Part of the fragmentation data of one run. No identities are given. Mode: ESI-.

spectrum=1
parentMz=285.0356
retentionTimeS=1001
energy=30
         M/Z          int
     59.0137         1034
     63.9617          140
     97.0315          930
    121.0296        10000
    141.0170          630
    149.9230          142
    202.1858          208
    202.2034          207
    203.0330         3027
$$$$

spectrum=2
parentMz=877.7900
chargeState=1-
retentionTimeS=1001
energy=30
         M/Z          int
     81.0900         5625
     84.1196         4526
     97.0284        10000
     97.0340         7207
    461.9201         4915
$$$$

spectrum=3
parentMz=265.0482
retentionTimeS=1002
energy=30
         M/Z          int
     72.0894          146
     72.0937          236
     96.9602         3644
     97.0296          189
    121.0296        10000
    265.0500          583
$$$$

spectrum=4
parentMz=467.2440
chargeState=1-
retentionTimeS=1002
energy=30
         M/Z          int
     59.0138        10000
     85.8994          709
     97.0314         1057
    351.1488          863
    352.8079          849
    377.7124          777
    407.2809         1445
$$$$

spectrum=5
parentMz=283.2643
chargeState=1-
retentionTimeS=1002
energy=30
         M/Z          int
     59.0136           53
    283.2644        10000
$$$$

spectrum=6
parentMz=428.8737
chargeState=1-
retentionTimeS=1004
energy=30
         M/Z          int
     51.9311         1510
     59.0137         6001
     97.0271         1521
     97.0323         2124
    119.1323         1445
    121.0295        10000
    179.1157         1703
    265.0470         1998
$$$$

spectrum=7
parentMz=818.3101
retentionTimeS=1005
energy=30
         M/Z          int
     59.0138        10000
     97.0269          801
     97.0322         1082
    143.8513          744
    519.2573          709
    727.1160          748
$$$$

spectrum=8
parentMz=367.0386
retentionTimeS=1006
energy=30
         M/Z          int
     59.0137          967
     94.9669          420
     97.0314          721
    121.0295        10000
    141.0171          673
    195.0873          408
    203.0332         4380
    267.7284          417
$$$$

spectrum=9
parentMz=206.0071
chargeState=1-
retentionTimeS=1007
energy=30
         M/Z          int
     61.9883        10000
     72.0089          188
     97.0303          109
    121.0295          155
    206.0070          110
$$$$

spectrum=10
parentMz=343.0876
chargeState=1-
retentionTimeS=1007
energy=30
         M/Z          int
     59.0137        10000
     68.9844          168
     97.0320          201
    116.9727          249
    121.0297          607
    178.9883          870
    199.0089          272
    199.0459          260
    241.0196          559
    241.0560         2312
    283.2645          474
    302.1420          171
$$$$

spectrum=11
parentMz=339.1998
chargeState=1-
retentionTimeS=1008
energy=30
         M/Z          int
     61.9883           83
     73.0202          346
     74.9493           88
     82.1011           93
     96.0795           86
     97.0269           86
     97.0323           94
    183.0125          345
    207.1402           77
    257.2385          118
    332.0956           92
    339.1999        10000
$$$$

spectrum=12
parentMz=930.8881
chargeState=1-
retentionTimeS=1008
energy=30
         M/Z          int
     75.0864         5259
     97.0302         8462
    192.2129         5845
    239.2374        10000
    267.2700         6094
    344.7957         5815
    555.4398         5444
    870.8698         7979
$$$$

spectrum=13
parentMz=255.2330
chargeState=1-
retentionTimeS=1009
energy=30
         M/Z          int
    255.1778           57
    255.2331        10000
    255.2887           65
$$$$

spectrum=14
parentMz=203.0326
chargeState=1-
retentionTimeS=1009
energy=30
         M/Z          int
     59.0137          280
    121.0295        10000
$$$$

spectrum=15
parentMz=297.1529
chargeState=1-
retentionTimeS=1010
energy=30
         M/Z          int
     59.0136          233
     97.0285          188
    121.0291          129
    183.0121          490
    220.2791          148
    297.1527        10000
$$$$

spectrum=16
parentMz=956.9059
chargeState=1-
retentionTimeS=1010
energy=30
         M/Z          int
     97.0267         3999
     97.0320         5850
    267.2693        10000
    304.9994         4368
    565.2658         4045
    603.1248         4192
    808.8912         4292
    896.8895         9380
$$$$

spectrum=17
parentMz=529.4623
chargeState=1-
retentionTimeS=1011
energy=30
         M/Z          int
     97.0281         1891
    121.0301         1208
    249.1471         1262
    306.7412         1154
    529.4610        10000
$$$$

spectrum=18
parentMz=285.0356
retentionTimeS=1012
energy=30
         M/Z          int
     59.0137         1199
     61.9882          135
     97.0292          287
    121.0296        10000
    141.0171          490
    203.0333         3245
    225.0257          181
    251.0537          135
$$$$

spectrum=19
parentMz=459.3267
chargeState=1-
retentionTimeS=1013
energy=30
         M/Z          int
     51.0383          379
     97.0308          511
    180.2197          263
    348.0789          315
    459.3269        10000
$$$$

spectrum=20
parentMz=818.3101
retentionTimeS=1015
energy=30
         M/Z          int
     59.0137        10000
     77.0785          604
     97.0273          897
     97.0326         1055
    234.8785          656
    279.7601          700
    281.2496         1212
    305.0806          713
    314.8106          684
    410.6633          703
    461.4109          777
    467.7979          771
    586.9681          776
    727.0530          859
    744.5534          969
$$$$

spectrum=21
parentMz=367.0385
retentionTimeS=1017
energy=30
         M/Z          int
     59.0137         1636
     87.1117          317
     95.0633          333
     97.0293          498
    121.0296        10000
    125.8512          330
    141.0171          746
    165.9457          364
    203.0330         4189
    285.2710          530
$$$$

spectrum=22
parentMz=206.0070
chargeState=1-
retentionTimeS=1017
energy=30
         M/Z          int
     61.9883        10000
    121.0293          237
$$$$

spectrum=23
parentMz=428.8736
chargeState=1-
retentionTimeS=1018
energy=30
         M/Z          int
     59.0137         5161
     97.0312         3362
    121.0295        10000
    203.0326         2957
    263.8509         1628
    265.0482         3589
    265.1492         1798
    325.1219         1946
$$$$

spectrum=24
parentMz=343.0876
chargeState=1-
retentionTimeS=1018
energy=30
         M/Z          int
     59.0137        10000
     72.0268         1169
     97.0282          392
     97.0336          204
    103.0013          141
    116.9723          323
    121.0295          594
    178.9879          879
    199.0090          225
    199.0450          341
    241.0197          588
    241.0316          177
    241.0562         2634
    283.2635          378
    341.2209          157
$$$$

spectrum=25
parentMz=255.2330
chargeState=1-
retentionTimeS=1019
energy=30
         M/Z          int
     73.0198           50
    255.2331        10000
$$$$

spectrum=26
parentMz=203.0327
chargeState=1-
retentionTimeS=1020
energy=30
         M/Z          int
     59.0137          272
    121.0295        10000
$$$$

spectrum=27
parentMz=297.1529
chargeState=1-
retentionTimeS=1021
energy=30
         M/Z          int
     59.0139          125
     71.8872          119
    121.0300          246
    183.0116          359
    184.0203          230
    256.1169          162
    297.1531        10000
$$$$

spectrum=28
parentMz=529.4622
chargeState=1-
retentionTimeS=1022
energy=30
         M/Z          int
     97.0321         2123
    133.9957         1315
    157.9928         1494
    173.7973         1438
    343.6801         1376
    392.4135         1340
    529.4612        10000
$$$$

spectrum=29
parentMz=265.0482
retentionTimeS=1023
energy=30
         M/Z          int
     96.9601         2878
     97.0285          107
    121.0296        10000
    265.0496          455
$$$$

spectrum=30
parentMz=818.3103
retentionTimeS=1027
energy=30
         M/Z          int
     59.0137        10000
     89.1012          994
    124.8382          939
    216.0564         1058
    325.9307          926
    566.3566         1003
    718.9821         1212
    773.1854         1342
$$$$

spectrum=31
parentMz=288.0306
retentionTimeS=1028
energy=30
         M/Z          int
     59.0137        10000
     61.9883          869
     71.9037          211
     71.9081          574
     97.0277          105
     97.0329          152
    143.9920          161
    158.9395          579
    158.9758          107
    185.9629          152
    203.9733          944
    206.0073          370
    227.9736          841
    228.9814          114
    229.9891          218
    288.0310          326
$$$$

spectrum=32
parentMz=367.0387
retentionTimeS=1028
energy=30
         M/Z          int
     59.0138         1860
     97.0292          525
    107.9000          387
    121.0295        10000
    141.0176         1048
    150.9017          360
    203.0327         4895
    285.2706          574
    344.1728          461
$$$$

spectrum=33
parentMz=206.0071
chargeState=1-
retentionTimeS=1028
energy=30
         M/Z          int
     61.9883        10000
    121.0297          180
    206.0078          121
$$$$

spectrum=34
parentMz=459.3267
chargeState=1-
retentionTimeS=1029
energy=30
         M/Z          int
     51.0387          582
     90.0007          318
     97.0271          318
     97.0325          569
    188.8625          304
    334.8280          416
    459.3269        10000
$$$$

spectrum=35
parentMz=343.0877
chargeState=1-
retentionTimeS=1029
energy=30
         M/Z          int
     59.0137        10000
     72.0274         1088
     88.9424          154
     97.0277          298
     97.0328          208
    116.9726          329
    120.9253          171
    121.0297          437
    178.9889          762
    199.0462          304
    241.0191          436
    241.0561         2428
    283.2651          360
    312.9789          163
$$$$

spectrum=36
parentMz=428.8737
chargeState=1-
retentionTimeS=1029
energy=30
         M/Z          int
     59.0138         7026
     65.9744         1263
     97.0313         2642
    121.0299        10000
    157.0471         1626
    200.0469         1510
    203.0333         2030
    213.8748         1448
    265.0484         2732
    265.1480         1899
    374.9326         1637
    380.8410         1552
$$$$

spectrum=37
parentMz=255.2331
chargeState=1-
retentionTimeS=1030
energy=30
         M/Z          int
     73.0212           72
    255.2331        10000
$$$$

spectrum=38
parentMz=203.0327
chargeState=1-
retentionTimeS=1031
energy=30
         M/Z          int
     59.0137          292
    121.0296        10000
$$$$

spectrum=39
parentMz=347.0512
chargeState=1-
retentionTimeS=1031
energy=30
         M/Z          int
     59.0138         1049
     61.9884          616
     96.9602          911
     97.0317          744
    121.0296        10000
    187.2362          522
    187.8182          429
    203.0337         1020
    265.0487         2537
    265.1479         6548
    339.9519          450
$$$$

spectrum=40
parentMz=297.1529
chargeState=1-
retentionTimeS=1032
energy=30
         M/Z          int
     59.0137          209
     82.9607          144
     97.0294          256
    183.0122          521
    297.1532        10000
$$$$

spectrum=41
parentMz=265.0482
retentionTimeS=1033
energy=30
         M/Z          int
     96.9602         2625
    121.0296        10000
    265.0492          577
$$$$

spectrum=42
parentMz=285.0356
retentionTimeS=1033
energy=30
         M/Z          int
     53.9904          102
     59.0138         1251
     78.0899          132
     97.0303          472
    121.0296        10000
    141.0171          518
    203.0333         3096
$$$$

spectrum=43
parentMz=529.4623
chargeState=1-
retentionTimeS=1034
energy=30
         M/Z          int
     67.0826         1311
     97.0286         2380
    168.1146         1292
    283.2648         1301
    402.6529         1338
    507.8115         1246
    529.4620        10000
$$$$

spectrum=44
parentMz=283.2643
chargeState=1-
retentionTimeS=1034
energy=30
         M/Z          int
    201.0256           83
    283.2644        10000
$$$$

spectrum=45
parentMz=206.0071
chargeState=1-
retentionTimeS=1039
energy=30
         M/Z          int
     61.9883        10000
    121.0296          174
$$$$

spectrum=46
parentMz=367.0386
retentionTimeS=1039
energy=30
         M/Z          int
     59.0137         1565
     97.0288          392
    121.0296        10000
    121.8616          294
    141.0170          944
    203.0331         4587
    285.2699          539
    305.0308          320
$$$$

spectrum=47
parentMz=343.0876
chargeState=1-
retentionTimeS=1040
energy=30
         M/Z          int
     59.0137        10000
     97.0293          328
    116.9728          529
    121.0295          505
    178.9883         1062
    199.0081          227
    199.0457          242
    241.0197          514
    241.0316          196
    241.0564         3071
    261.0657          259
    283.2657          379
    290.7806          183
$$$$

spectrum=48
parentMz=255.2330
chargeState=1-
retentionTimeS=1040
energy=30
         M/Z          int
     72.0277           84
    255.2331        10000
$$$$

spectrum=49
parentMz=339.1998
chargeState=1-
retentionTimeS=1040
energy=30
         M/Z          int
     55.0523           83
     59.0136          113
     73.0996           94
     92.9282          249
     97.0322           89
    163.1142           82
    167.0319           71
    183.0122          335
    257.2395          110
    290.2365           93
    339.2000        10000
$$$$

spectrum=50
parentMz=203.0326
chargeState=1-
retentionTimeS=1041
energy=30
         M/Z          int
     59.0137          297
    121.0296        10000
$$$$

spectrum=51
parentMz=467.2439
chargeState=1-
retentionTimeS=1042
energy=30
         M/Z          int
     59.0138        10000
     97.0326         1790
    138.9625          991
    207.0165         1027
    406.9232         1132
$$$$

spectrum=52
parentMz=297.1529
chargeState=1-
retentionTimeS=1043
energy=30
         M/Z          int
     96.8594          141
     97.0306          334
    152.8025          134
    162.2126          126
    183.0119          219
    195.1646          126
    196.9825          127
    244.8316          143
    297.1532        10000
$$$$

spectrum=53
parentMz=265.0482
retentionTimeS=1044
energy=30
         M/Z          int
     96.9601         1794
    121.0296        10000
    265.0497          486
$$$$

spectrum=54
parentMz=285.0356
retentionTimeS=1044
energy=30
         M/Z          int
     59.0137         1060
     97.0283          461
    121.0295        10000
    141.0171          512
    203.0332         2961
    223.7630          127
$$$$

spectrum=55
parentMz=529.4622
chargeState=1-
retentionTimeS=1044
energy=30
         M/Z          int
     97.0276         2428
     98.9842         1417
    138.8838         1530
    290.8574         1571
    364.2133         1493
    365.2684         2384
    461.7159         1893
    529.4626        10000
$$$$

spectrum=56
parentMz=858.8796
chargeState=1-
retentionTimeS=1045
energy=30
         M/Z          int
     64.8982          471
     97.0305          780
    264.2696         2374
    308.2592          844
    311.3086          657
    387.1748          542
    563.5895        10000
    607.5772         1321
    731.3887          507
    737.4762          612
$$$$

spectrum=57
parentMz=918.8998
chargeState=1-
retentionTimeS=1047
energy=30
         M/Z          int
     73.0452          634
     77.0016          634
     86.1124          668
     97.0303          999
    155.0109          716
    264.2693         1100
    563.5887        10000
    641.9877          701
    742.6962          681
$$$$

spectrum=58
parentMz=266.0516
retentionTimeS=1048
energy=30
         M/Z          int
     59.0138          500
     73.9510          420
     96.9601         2981
     97.0283          847
    115.0040          483
    121.0296         9224
    122.0329        10000
    144.9470          459
    266.0517         1182
$$$$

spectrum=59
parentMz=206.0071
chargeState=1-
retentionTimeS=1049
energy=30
         M/Z          int
     61.9883        10000
     72.1995          104
    121.0295          222
    206.0072          110
$$$$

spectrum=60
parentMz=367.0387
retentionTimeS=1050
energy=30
         M/Z          int
     59.0138         1103
     97.0311          623
    121.0295        10000
    139.9734          276
    141.0170         1031
    203.0331         4158
    307.1182          317
    352.1478          322
$$$$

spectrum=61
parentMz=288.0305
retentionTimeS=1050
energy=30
         M/Z          int
     59.0137        10000
     61.9883          812
     97.0312          570
    158.9393          737
    185.9627          181
    203.9734          916
    206.0078          218
    227.9734          920
    228.0092          104
    229.9895          271
    288.0318          376
$$$$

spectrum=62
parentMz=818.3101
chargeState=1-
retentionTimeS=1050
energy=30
         M/Z          int
     59.0137        10000
     61.9993          745
     97.0293         1539
    169.9427          788
    499.0704          906
    513.0836          847
    547.9705          802
    804.3838          942
$$$$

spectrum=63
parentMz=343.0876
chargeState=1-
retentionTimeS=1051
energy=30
         M/Z          int
     59.0138        10000
     97.0279          173
    116.9725          235
    121.0294          462
    150.0312          130
    178.9883          635
    199.0090          184
    199.0459          416
    219.0508          124
    241.0197          637
    241.0562         2515
    261.0678          386
    283.2640          435
$$$$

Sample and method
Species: Mus musculus
Instrument: Thermo Q Exactive Plus Orbitrap
Sample: method: negative ionization, reversed phase lipidomics; material: Neuro2A cells; strain: N2A Piezo1 knockout cell line; time: 48 hours after transfection; chromatography: Reversed phase; Agilent InfinityLab Poroshell 120 EC-C18 (100 x 3mm,2.7um)
Data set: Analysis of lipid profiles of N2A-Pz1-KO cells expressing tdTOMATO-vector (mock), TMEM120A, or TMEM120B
